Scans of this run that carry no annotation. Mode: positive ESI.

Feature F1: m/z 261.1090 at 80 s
idx	m/z	Abundance
1	70.030	209
2	91.022	179
3	107.020	999
4	108.023	56
5	113.043	162
6	119.021	123
7	120.053	102
8	130.039	63
9	136.050	585
10	147.019	77
11	153.041	56
12	154.050	360
13	155.057	253
14	175.065	83
15	188.086	77
16	197.108	114
17	233.112	45
18	261.109	87

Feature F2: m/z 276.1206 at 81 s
idx	m/z	Abundance
1	70.030	31
2	84.012	154
3	85.008	38
4	86.064	22
5	91.023	39
6	103.025	59
7	115.022	73
8	120.053	999
9	121.056	61
10	129.074	34
11	130.040	24
12	132.018	33
13	136.049	31
14	143.020	52
15	174.033	22
16	186.071	93
17	231.096	179
18	259.094	24

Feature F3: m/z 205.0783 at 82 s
idx	m/z	Abundance
1	91.023	243
2	93.037	26
3	103.024	294
4	105.040	42
5	114.014	191
6	115.025	48
7	117.029	58
8	118.037	76
9	120.053	999
10	121.057	55
11	130.039	130
12	131.024	94
13	131.043	31
14	132.054	271
15	142.041	23
16	143.047	27
17	146.037	21
18	148.052	42

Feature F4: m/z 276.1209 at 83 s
idx	m/z	Abundance
1	70.030	33
2	84.012	148
3	85.007	37
4	91.023	32
5	103.025	45
6	110.042	34
7	115.022	53
8	120.053	999
9	121.057	61
10	129.075	37
11	130.039	39
12	132.018	39
13	136.050	32
14	143.020	50
15	146.035	44
16	186.071	109
17	231.096	142
18	259.093	26

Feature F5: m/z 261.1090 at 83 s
idx	m/z	Abundance
1	70.030	186
2	91.023	145
3	98.029	74
4	107.020	999
5	108.023	58
6	113.043	176
7	119.021	113
8	120.053	161
9	136.050	679
10	147.020	66
11	153.043	70
12	154.050	381
13	155.057	257
14	175.064	48
15	188.087	82
16	197.109	164
17	233.111	59
18	261.107	78

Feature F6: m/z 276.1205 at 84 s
idx	m/z	Abundance
1	70.030	30
2	84.012	107
3	84.049	36
4	85.008	32
5	91.022	41
6	103.024	59
7	115.022	59
8	120.053	999
9	121.056	72
10	129.076	21
11	130.038	32
12	132.018	34
13	136.050	57
14	143.021	34
15	146.036	34
16	185.034	36
17	186.071	131
18	231.095	126

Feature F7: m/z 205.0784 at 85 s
idx	m/z	Abundance
1	84.048	33
2	91.022	237
3	92.027	28
4	93.038	27
5	103.025	353
6	105.040	75
7	114.013	170
8	115.009	27
9	115.026	36
10	117.031	37
11	118.037	84
12	120.053	999
13	121.056	64
14	130.038	119
15	131.022	126
16	132.054	248
17	143.048	48
18	146.035	60

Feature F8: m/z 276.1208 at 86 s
idx	m/z	Abundance
1	84.012	127
2	84.047	50
3	85.006	56
4	103.025	52
5	110.041	64
6	115.022	66
7	120.053	999
8	121.057	82
9	129.075	52
10	130.038	50
11	136.052	61
12	143.019	71
13	146.036	82
14	174.034	47
15	175.098	41
16	185.036	56
17	186.071	126
18	231.096	144

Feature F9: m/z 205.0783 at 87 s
idx	m/z	Abundance
1	70.030	29
2	91.024	227
3	103.024	356
4	105.040	64
5	114.014	188
6	115.026	45
7	117.030	56
8	118.038	70
9	120.053	999
10	121.057	42
11	130.037	107
12	131.023	99
13	132.055	226
14	143.049	39
15	144.054	29
16	146.036	63
17	148.052	34
18	159.069	41

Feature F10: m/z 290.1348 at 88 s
idx	m/z	Abundance
1	70.031	367
2	84.048	370
3	107.020	206
4	110.042	440
5	120.053	397
6	130.039	210
7	130.976	372
8	132.054	206
9	136.049	451
10	146.036	992
11	148.988	225
12	159.068	196
13	177.033	337
14	188.051	999
15	196.044	300
16	205.047	254
17	261.108	346
18	290.133	538

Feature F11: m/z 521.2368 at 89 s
idx	m/z	Abundance
1	70.030	30
2	107.020	39
3	136.050	141
4	155.058	63
5	197.109	30
6	233.111	53
7	261.109	999
8	262.112	198
9	518.267	29

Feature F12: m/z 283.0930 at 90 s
idx	m/z	Abundance
1	70.030	999
2	84.012	199
3	84.049	191
4	86.064	489
5	110.043	593
6	115.058	111
7	120.053	218
8	129.077	156
9	130.037	139
10	130.976	107
11	136.049	110
12	141.078	114
13	143.094	277
14	164.960	178
15	183.034	179
16	183.128	450
17	195.093	124
18	283.094	184

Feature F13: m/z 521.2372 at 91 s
idx	m/z	Abundance
1	70.030	28
2	107.020	27
3	136.050	142
4	155.058	73
5	197.109	26
6	233.112	54
7	261.109	999
8	262.112	202
9	263.116	22
10	518.267	24

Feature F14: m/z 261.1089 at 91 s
idx	m/z	Abundance
1	70.030	115
2	91.022	115
3	98.029	129
4	107.020	999
5	108.023	63
6	113.043	163
7	119.021	133
8	120.053	117
9	136.050	832
10	137.052	69
11	147.020	65
12	153.042	54
13	154.050	424
14	155.057	285
15	170.047	129
16	188.087	76
17	197.109	62
18	261.108	112

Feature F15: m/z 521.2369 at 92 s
idx	m/z	Abundance
1	70.030	26
2	107.020	34
3	136.050	158
4	155.058	72
5	197.109	22
6	233.112	54
7	261.109	999
8	262.112	187
9	264.118	27
10	518.266	31

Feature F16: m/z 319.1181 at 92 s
idx	m/z	Abundance
1	120.054	59
2	129.076	64
3	181.055	64
4	182.063	338
5	183.068	68
6	195.072	130
7	197.051	78
8	198.059	48
9	209.053	74
10	211.068	999
11	212.072	144
12	223.070	76
13	237.085	58
14	241.081	163
15	247.071	87
16	265.083	106
17	301.106	174
18	319.118	222

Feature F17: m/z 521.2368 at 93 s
idx	m/z	Abundance
1	70.030	28
2	107.020	52
3	120.053	24
4	136.050	166
5	154.050	20
6	155.058	82
7	197.109	20
8	233.112	60
9	261.109	999
10	262.112	215
11	264.118	35
12	518.266	32

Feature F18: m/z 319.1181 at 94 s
idx	m/z	Abundance
1	84.048	44
2	120.053	36
3	129.076	48
4	181.056	51
5	182.063	324
6	183.068	81
7	195.072	116
8	197.051	60
9	198.059	58
10	209.052	79
11	211.068	999
12	212.071	129
13	223.070	64
14	241.081	190
15	247.072	105
16	265.082	81
17	301.106	119
18	319.118	187

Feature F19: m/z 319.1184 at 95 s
idx	m/z	Abundance
1	84.049	33
2	120.054	37
3	129.075	33
4	181.055	66
5	182.063	376
6	183.068	64
7	195.072	141
8	197.051	63
9	198.058	45
10	209.052	83
11	211.069	999
12	212.071	170
13	223.069	74
14	241.082	148
15	247.071	95
16	265.083	73
17	301.106	128
18	319.117	215

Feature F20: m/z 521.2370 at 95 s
idx	m/z	Abundance
1	70.030	29
2	107.020	41
3	136.050	166
4	155.058	75
5	197.108	22
6	233.112	54
7	238.102	24
8	261.109	999
9	262.112	223
10	263.113	26
11	264.118	36
12	518.269	33

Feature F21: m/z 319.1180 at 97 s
idx	m/z	Abundance
1	70.030	41
2	84.048	45
3	181.055	48
4	182.063	350
5	183.068	59
6	195.072	132
7	197.050	60
8	198.057	45
9	209.053	70
10	211.068	999
11	212.072	140
12	223.068	58
13	237.087	36
14	241.082	178
15	247.070	115
16	265.083	88
17	301.105	135
18	319.117	213

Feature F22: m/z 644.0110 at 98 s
idx	m/z	Abundance
1	129.075	455
2	155.057	457
3	187.088	396
4	189.068	560
5	197.107	365
6	226.104	384
7	229.137	275
8	261.108	999
9	272.076	273
10	285.145	429
11	286.123	514
12	287.129	268
13	335.083	473
14	363.076	414
15	474.199	465
16	641.330	325
17	642.330	445
18	644.011	756

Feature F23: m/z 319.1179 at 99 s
idx	m/z	Abundance
1	129.075	32
2	181.055	42
3	182.063	360
4	183.067	72
5	195.073	86
6	197.051	71
7	198.059	51
8	209.052	64
9	211.068	999
10	212.072	162
11	223.068	46
12	237.086	50
13	241.081	152
14	247.071	93
15	265.085	82
16	289.095	37
17	301.106	140
18	319.118	195

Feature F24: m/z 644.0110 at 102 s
idx	m/z	Abundance
1	70.030	246
2	110.044	226
3	115.060	370
4	127.060	404
5	129.076	690
6	155.061	239
7	169.111	278
8	189.067	574
9	201.103	245
10	261.110	999
11	272.077	250
12	280.084	341
13	285.145	576
14	286.125	527
15	335.081	305
16	383.121	348
17	474.197	482
18	644.013	764

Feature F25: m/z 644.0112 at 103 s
idx	m/z	Abundance
1	70.030	280
2	86.028	221
3	115.058	318
4	127.060	269
5	129.075	288
6	155.058	394
7	171.054	274
8	186.102	244
9	189.065	280
10	261.110	999
11	272.077	236
12	285.144	435
13	286.128	643
14	335.080	309
15	383.121	322
16	474.200	593
17	642.324	196
18	644.010	493

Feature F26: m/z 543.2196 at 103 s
idx	m/z	Abundance
1	115.058	30
2	127.059	23
3	129.076	25
4	155.057	23
5	169.113	25
6	197.109	27
7	261.110	26
8	283.092	999
9	284.095	168
10	285.096	23
11	299.057	38
12	317.068	52
13	335.081	156
14	336.083	27
15	345.066	47
16	363.075	74
17	541.231	30

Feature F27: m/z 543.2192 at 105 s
idx	m/z	Abundance
1	115.059	35
2	127.059	31
3	129.077	41
4	155.057	26
5	169.112	27
6	197.110	24
7	261.108	39
8	280.084	22
9	283.092	999
10	284.096	204
11	285.098	21
12	299.057	35
13	317.071	83
14	335.081	167
15	336.083	39
16	345.064	34
17	363.078	72
18	541.235	30

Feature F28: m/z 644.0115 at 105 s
idx	m/z	Abundance
1	115.059	322
2	129.075	337
3	130.038	289
4	155.057	529
5	171.054	301
6	189.066	333
7	261.110	999
8	262.115	235
9	272.074	340
10	285.142	452
11	286.128	501
12	287.080	257
13	335.080	340
14	383.123	225
15	474.199	678
16	622.030	229
17	641.322	253
18	644.014	453

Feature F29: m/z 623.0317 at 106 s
idx	m/z	Abundance
1	125.965	45
2	287.935	46
3	289.930	56
4	331.943	134
5	351.953	76
6	393.964	232
7	395.961	48
8	413.972	107
9	415.967	137
10	455.983	180
11	457.977	46
12	475.990	237
13	477.985	363
14	478.985	47
15	540.004	999
16	541.006	118
17	558.015	288
18	623.032	930

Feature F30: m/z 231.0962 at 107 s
idx	m/z	Abundance
1	117.029	28
2	118.038	57
3	130.039	184
4	143.048	441
5	144.055	121
6	146.036	118
7	154.041	95
8	155.049	27
9	156.058	125
10	157.066	101
11	158.073	999
12	159.076	63
13	167.051	48
14	168.059	372
15	169.065	73
16	172.053	24
17	188.050	47
18	214.068	27

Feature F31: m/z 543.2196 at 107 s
idx	m/z	Abundance
1	115.059	44
2	127.060	31
3	129.076	58
4	155.058	49
5	171.054	29
6	189.067	28
7	197.109	50
8	257.091	57
9	261.108	35
10	283.092	999
11	284.095	184
12	299.058	56
13	317.069	83
14	335.080	241
15	336.085	34
16	345.066	63
17	363.078	73
18	541.232	29

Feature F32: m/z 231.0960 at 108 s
idx	m/z	Abundance
1	118.037	64
2	130.039	221
3	143.048	443
4	144.055	105
5	146.035	105
6	154.041	111
7	155.048	20
8	156.057	132
9	157.065	122
10	158.073	999
11	159.076	55
12	167.050	37
13	168.059	323
14	169.064	59
15	170.039	21
16	170.073	42
17	188.052	32

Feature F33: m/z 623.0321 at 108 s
idx	m/z	Abundance
1	287.934	46
2	289.930	60
3	291.927	45
4	331.945	106
5	351.952	92
6	373.957	44
7	393.964	236
8	395.961	44
9	413.970	123
10	415.966	139
11	455.983	184
12	457.978	60
13	475.991	229
14	477.985	402
15	540.004	999
16	541.006	82
17	558.016	312
18	623.032	996

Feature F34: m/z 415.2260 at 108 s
idx	m/z	Abundance
1	70.030	170
2	84.049	57
3	127.059	58
4	129.075	134
5	136.049	57
6	143.093	81
7	144.056	137
8	147.053	56
9	155.058	84
10	169.110	191
11	183.128	158
12	197.109	168
13	211.125	128
14	219.093	999
15	220.097	138
16	237.104	286
17	261.109	56
18	316.175	76

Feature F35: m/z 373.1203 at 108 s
idx	m/z	Abundance
1	84.048	237
2	86.064	135
3	115.058	71
4	121.038	69
5	127.060	73
6	129.076	741
7	130.975	999
8	132.076	72
9	136.049	64
10	148.988	631
11	157.073	63
12	167.001	324
13	176.985	676
14	194.997	333
15	197.109	217
16	240.118	90
17	280.082	64
18	283.090	67

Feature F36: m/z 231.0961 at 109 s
idx	m/z	Abundance
1	117.030	32
2	118.037	70
3	130.039	195
4	143.048	506
5	144.055	113
6	146.035	115
7	154.042	144
8	155.046	30
9	156.057	128
10	157.064	120
11	158.073	999
12	159.077	84
13	167.050	54
14	168.058	363
15	169.064	65
16	170.074	31
17	188.050	47
18	214.067	40

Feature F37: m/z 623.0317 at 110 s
idx	m/z	Abundance
1	289.929	61
2	329.948	46
3	331.944	132
4	351.950	95
5	353.946	50
6	393.963	213
7	413.971	144
8	415.967	133
9	455.982	189
10	457.977	58
11	475.988	238
12	477.985	396
13	540.004	999
14	541.006	91
15	558.015	323
16	623.032	975

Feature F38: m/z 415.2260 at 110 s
idx	m/z	Abundance
1	70.030	157
2	84.049	69
3	86.064	78
4	110.042	62
5	120.054	72
6	127.059	79
7	129.076	257
8	144.056	73
9	155.059	86
10	169.112	165
11	171.054	70
12	183.128	162
13	197.108	161
14	211.127	71
15	219.093	999
16	220.096	160
17	237.106	314
18	316.177	75

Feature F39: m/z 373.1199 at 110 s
idx	m/z	Abundance
1	70.031	129
2	84.048	193
3	86.064	138
4	112.962	93
5	115.058	68
6	120.053	70
7	127.060	81
8	129.075	747
9	130.975	999
10	132.076	127
11	143.056	74
12	148.988	744
13	155.059	81
14	167.000	434
15	176.986	572
16	194.999	279
17	197.109	245
18	240.118	92

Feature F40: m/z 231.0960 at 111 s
idx	m/z	Abundance
1	118.038	54
2	130.038	187
3	131.042	29
4	143.048	472
5	144.054	135
6	146.035	100
7	154.042	137
8	155.048	23
9	156.057	130
10	157.065	112
11	158.073	999
12	159.076	85
13	167.050	58
14	168.058	319
15	169.064	44
16	170.071	31
17	188.050	35
18	214.068	26

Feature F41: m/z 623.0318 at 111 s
idx	m/z	Abundance
1	269.923	38
2	289.931	70
3	331.943	113
4	351.952	85
5	353.948	44
6	393.963	201
7	395.959	38
8	413.970	147
9	415.965	125
10	455.983	172
11	457.979	52
12	475.990	221
13	477.985	385
14	540.004	999
15	541.006	76
16	558.014	314
17	623.031	845

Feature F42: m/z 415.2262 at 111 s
idx	m/z	Abundance
1	70.030	205
2	86.028	95
3	86.064	91
4	110.042	91
5	115.058	86
6	120.052	113
7	129.075	265
8	136.051	90
9	155.059	130
10	169.111	273
11	183.128	246
12	197.109	144
13	211.128	74
14	219.093	999
15	220.096	176
16	229.136	66
17	237.104	234
18	238.104	77

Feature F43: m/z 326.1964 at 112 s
idx	m/z	Abundance
1	70.029	341
2	84.048	71
3	98.030	72
4	107.020	153
5	110.042	58
6	112.054	45
7	114.014	65
8	120.053	60
9	129.076	108
10	136.049	288
11	169.112	73
12	183.128	143
13	197.106	72
14	205.021	44
15	211.127	71
16	229.137	999
17	230.142	100
18	326.198	60

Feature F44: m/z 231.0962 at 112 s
idx	m/z	Abundance
1	117.030	38
2	118.037	94
3	125.044	37
4	130.039	210
5	131.043	30
6	143.048	517
7	144.054	109
8	146.035	107
9	154.041	115
10	156.057	108
11	157.065	105
12	158.073	999
13	159.076	96
14	167.051	50
15	168.059	322
16	169.065	46
17	172.055	31
18	188.049	44

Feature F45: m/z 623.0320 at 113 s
idx	m/z	Abundance
1	125.964	44
2	269.921	46
3	289.931	57
4	331.944	122
5	333.938	47
6	351.950	82
7	373.958	45
8	393.963	229
9	413.972	154
10	415.966	141
11	455.982	207
12	457.979	49
13	475.988	216
14	477.985	369
15	540.003	999
16	541.008	79
17	558.014	326
18	623.032	872

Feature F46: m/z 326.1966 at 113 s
idx	m/z	Abundance
1	70.030	425
2	84.048	70
3	86.064	51
4	98.030	75
5	107.020	175
6	110.042	60
7	114.012	50
8	115.059	55
9	119.022	59
10	120.054	60
11	129.075	52
12	136.050	302
13	183.129	166
14	197.109	98
15	211.125	58
16	229.138	999
17	230.140	118
18	326.194	136

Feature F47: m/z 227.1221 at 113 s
idx	m/z	Abundance
1	122.056	117
2	125.044	165
3	130.039	121
4	135.066	87
5	136.074	247
6	137.082	999
7	143.049	260
8	148.075	149
9	149.083	460
10	156.057	120
11	158.072	384
12	161.085	188
13	163.101	329
14	168.058	160
15	181.076	83
16	191.097	304
17	209.109	107
18	227.122	290

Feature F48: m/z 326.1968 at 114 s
idx	m/z	Abundance
1	70.030	383
2	84.048	66
3	86.065	52
4	98.031	79
5	107.019	184
6	110.042	80
7	120.052	48
8	126.029	70
9	129.076	108
10	136.050	328
11	159.068	35
12	183.129	88
13	195.093	34
14	197.109	46
15	211.127	41
16	229.138	999
17	230.142	123
18	326.197	138

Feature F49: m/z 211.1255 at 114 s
idx	m/z	Abundance
1	70.029	517
2	83.982	191
3	86.064	218
4	92.989	484
5	98.029	427
6	112.000	238
7	114.062	318
8	122.996	167
9	130.975	233
10	138.102	683
11	154.049	999
12	155.053	153
13	155.130	214
14	167.050	326
15	168.058	820
16	183.128	398
17	197.108	165
18	211.125	529

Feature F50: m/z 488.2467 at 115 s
idx	m/z	Abundance
1	70.030	338
2	120.053	404
3	129.076	401
4	136.051	370
5	147.053	253
6	155.057	207
7	158.073	838
8	181.076	160
9	188.050	202
10	214.068	363
11	217.116	494
12	227.122	225
13	231.096	770
14	244.113	999
15	245.114	279
16	261.109	703
17	341.172	687
18	342.173	191

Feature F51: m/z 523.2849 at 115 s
idx	m/z	Abundance
1	70.030	54
2	96.050	59
3	129.076	70
4	136.050	193
5	153.079	82
6	155.058	112
7	183.129	61
8	197.108	74
9	210.104	155
10	233.113	48
11	238.103	192
12	261.109	999
13	262.112	148
14	420.254	149
15	448.251	54
16	495.289	170
17	496.295	46
18	523.284	194

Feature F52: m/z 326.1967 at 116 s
idx	m/z	Abundance
1	70.030	339
2	84.048	56
3	86.064	61
4	98.029	75
5	107.020	99
6	110.041	54
7	112.058	38
8	114.014	39
9	120.054	33
10	129.076	72
11	130.975	45
12	136.050	122
13	183.129	97
14	195.094	42
15	197.108	48
16	229.138	999
17	230.139	78
18	326.198	87

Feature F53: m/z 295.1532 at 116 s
idx	m/z	Abundance
1	84.048	37
2	86.066	26
3	91.022	257
4	107.020	33
5	110.042	24
6	119.021	245
7	120.024	28
8	120.053	61
9	129.076	25
10	130.038	30
11	130.975	24
12	136.050	999
13	137.053	44
14	141.040	21
15	175.065	74
16	186.071	24
17	203.098	33
18	231.096	152

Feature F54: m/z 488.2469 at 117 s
idx	m/z	Abundance
1	70.030	371
2	120.053	480
3	129.076	276
4	136.050	651
5	147.052	257
6	155.059	194
7	158.073	536
8	197.108	225
9	214.069	233
10	217.114	501
11	227.123	401
12	231.095	450
13	244.114	999
14	245.114	310
15	261.109	722
16	295.153	246
17	341.172	840
18	342.175	191

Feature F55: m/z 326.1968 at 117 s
idx	m/z	Abundance
1	70.030	419
2	84.049	52
3	98.029	61
4	107.020	92
5	110.043	60
6	114.014	48
7	119.022	36
8	120.054	42
9	126.028	51
10	129.077	84
11	136.049	193
12	148.987	41
13	167.094	42
14	181.075	37
15	183.128	98
16	229.138	999
17	230.140	106
18	326.197	85

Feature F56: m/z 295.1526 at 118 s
idx	m/z	Abundance
1	84.048	40
2	86.064	30
3	91.023	225
4	100.046	23
5	107.020	22
6	110.042	42
7	118.037	40
8	119.022	257
9	120.026	28
10	120.054	26
11	129.077	25
12	130.975	23
13	136.050	999
14	137.054	91
15	175.066	43
16	186.071	30
17	203.100	31
18	231.096	135

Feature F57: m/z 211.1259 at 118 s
idx	m/z	Abundance
1	70.031	299
2	92.989	224
3	98.030	299
4	112.000	147
5	114.064	340
6	122.995	132
7	130.976	325
8	134.997	154
9	138.101	349
10	148.987	133
11	154.047	930
12	155.131	166
13	167.000	118
14	167.052	167
15	168.058	999
16	183.128	282
17	197.108	154
18	211.126	923

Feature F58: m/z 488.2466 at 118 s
idx	m/z	Abundance
1	70.031	278
2	120.053	414
3	127.059	140
4	129.076	311
5	136.051	531
6	147.052	176
7	155.057	187
8	158.074	166
9	217.116	468
10	227.121	263
11	231.095	155
12	244.114	999
13	245.113	352
14	261.109	427
15	295.154	185
16	341.172	580
17	342.173	158
18	488.245	116

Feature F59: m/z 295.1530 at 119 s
idx	m/z	Abundance
1	86.064	20
2	91.022	174
3	119.021	225
4	130.039	24
5	136.050	999
6	137.053	87
7	175.065	39
8	231.096	120

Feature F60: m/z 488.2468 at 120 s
idx	m/z	Abundance
1	70.030	342
2	115.059	113
3	120.053	503
4	129.077	251
5	136.050	423
6	147.052	290
7	155.057	142
8	195.094	109
9	217.115	374
10	218.118	106
11	227.123	241
12	244.113	999
13	245.114	387
14	261.109	305
15	264.116	122
16	295.153	202
17	341.172	834
18	342.175	159

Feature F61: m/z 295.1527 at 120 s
idx	m/z	Abundance
1	84.047	21
2	91.023	213
3	107.020	20
4	110.043	41
5	119.021	224
6	120.025	20
7	120.053	37
8	121.037	23
9	136.050	999
10	137.053	70
11	175.065	38
12	181.077	23
13	203.100	23
14	231.096	108

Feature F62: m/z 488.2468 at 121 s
idx	m/z	Abundance
1	70.031	281
2	120.053	511
3	127.060	122
4	129.075	172
5	130.024	107
6	136.049	191
7	147.053	266
8	155.059	199
9	171.055	110
10	217.115	523
11	227.122	207
12	244.113	999
13	245.114	364
14	261.108	248
15	264.118	156
16	341.172	769
17	342.175	168
18	488.249	131

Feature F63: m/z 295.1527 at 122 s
idx	m/z	Abundance
1	84.049	34
2	86.064	28
3	91.022	229
4	92.025	22
5	110.042	28
6	119.021	200
7	120.026	22
8	120.053	34
9	129.076	23
10	136.050	999
11	137.053	78
12	175.065	39
13	186.071	21
14	203.100	31
15	231.096	127

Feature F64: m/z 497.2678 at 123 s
idx	m/z	Abundance
1	70.030	238
2	115.058	135
3	127.060	605
4	129.076	246
5	155.058	999
6	169.074	130
7	169.112	236
8	183.129	163
9	187.086	118
10	189.066	198
11	212.122	141
12	226.101	167
13	227.122	129
14	230.096	551
15	231.099	123
16	244.113	252
17	301.138	155
18	497.268	195

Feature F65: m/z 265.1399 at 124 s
idx	m/z	Abundance
1	70.031	94
2	72.047	218
3	84.049	97
4	91.021	94
5	103.025	58
6	110.043	102
7	116.042	91
8	120.028	71
9	120.054	999
10	129.077	80
11	130.976	178
12	133.037	204
13	146.071	503
14	148.989	146
15	166.063	75
16	167.002	108
17	192.081	109
18	197.051	71

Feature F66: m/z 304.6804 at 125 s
idx	m/z	Abundance
1	70.030	739
2	84.048	277
3	86.064	181
4	110.042	185
5	127.060	487
6	129.076	567
7	130.060	300
8	136.050	189
9	147.088	399
10	155.058	703
11	156.056	139
12	183.129	332
13	226.138	130
14	233.112	258
15	240.154	145
16	244.149	999
17	245.154	126
18	302.136	147

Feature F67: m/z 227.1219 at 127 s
idx	m/z	Abundance
1	68.014	160
2	72.009	97
3	86.028	613
4	86.064	128
5	114.027	363
6	114.063	362
7	125.044	513
8	136.086	381
9	137.082	226
10	143.055	118
11	149.083	111
12	153.079	155
13	153.115	145
14	170.046	313
15	181.076	285
16	181.112	78
17	199.125	321
18	227.122	999

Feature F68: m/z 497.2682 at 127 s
idx	m/z	Abundance
1	70.030	367
2	86.027	130
3	115.059	233
4	127.060	689
5	129.075	336
6	155.058	999
7	156.059	129
8	169.076	145
9	169.111	216
10	189.067	247
11	197.075	133
12	212.121	221
13	213.069	167
14	226.102	157
15	230.097	965
16	244.114	278
17	301.139	204
18	497.268	235

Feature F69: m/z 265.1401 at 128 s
idx	m/z	Abundance
1	70.031	84
2	72.046	176
3	84.049	111
4	91.023	54
5	103.025	121
6	110.043	93
7	116.042	87
8	120.053	999
9	129.077	76
10	130.975	162
11	133.037	247
12	146.072	246
13	148.988	107
14	159.068	55
15	166.065	98
16	176.985	59
17	192.082	62
18	197.049	88

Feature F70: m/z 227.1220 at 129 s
idx	m/z	Abundance
1	68.014	162
2	72.010	117
3	86.028	666
4	86.064	126
5	114.026	347
6	114.063	322
7	125.044	552
8	136.086	425
9	137.083	217
10	143.056	95
11	149.083	92
12	153.079	121
13	153.115	147
14	163.100	94
15	170.047	326
16	181.076	265
17	199.125	293
18	227.122	999

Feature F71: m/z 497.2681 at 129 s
idx	m/z	Abundance
1	70.030	355
2	115.059	158
3	127.060	604
4	129.075	259
5	141.078	138
6	155.058	959
7	169.112	231
8	171.054	153
9	183.128	139
10	189.067	222
11	212.120	191
12	213.069	171
13	227.123	148
14	230.097	999
15	231.101	136
16	244.113	245
17	301.138	208
18	497.265	175

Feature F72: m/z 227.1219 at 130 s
idx	m/z	Abundance
1	68.014	176
2	72.009	113
3	86.028	737
4	86.064	180
5	114.027	366
6	114.063	368
7	125.044	581
8	136.086	397
9	137.083	93
10	143.056	105
11	153.078	147
12	153.115	218
13	154.099	88
14	170.047	311
15	181.076	312
16	181.113	105
17	199.125	267
18	227.122	999

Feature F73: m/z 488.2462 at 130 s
idx	m/z	Abundance
1	70.030	290
2	84.048	79
3	86.065	82
4	115.059	97
5	120.053	472
6	127.060	107
7	129.076	192
8	147.052	256
9	155.059	119
10	171.054	102
11	217.115	413
12	218.119	101
13	244.113	999
14	245.113	358
15	259.101	282
16	264.118	96
17	341.172	695
18	342.174	178

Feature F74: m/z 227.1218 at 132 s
idx	m/z	Abundance
1	68.014	282
2	70.030	104
3	72.010	128
4	86.028	885
5	86.064	298
6	114.027	455
7	114.063	389
8	124.085	176
9	125.044	717
10	136.086	425
11	153.079	200
12	153.115	362
13	154.099	106
14	170.046	334
15	181.076	324
16	181.112	168
17	199.125	280
18	227.122	999

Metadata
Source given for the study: Skin microbe isolates
Acquired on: impact HD
Extract: SPE HLB, 100% MeOH elution
Material: culture extract of skin isolate
Medium: TSB
Setting: human skin isolate
Dataset: Human Skin Microbiome Isolates
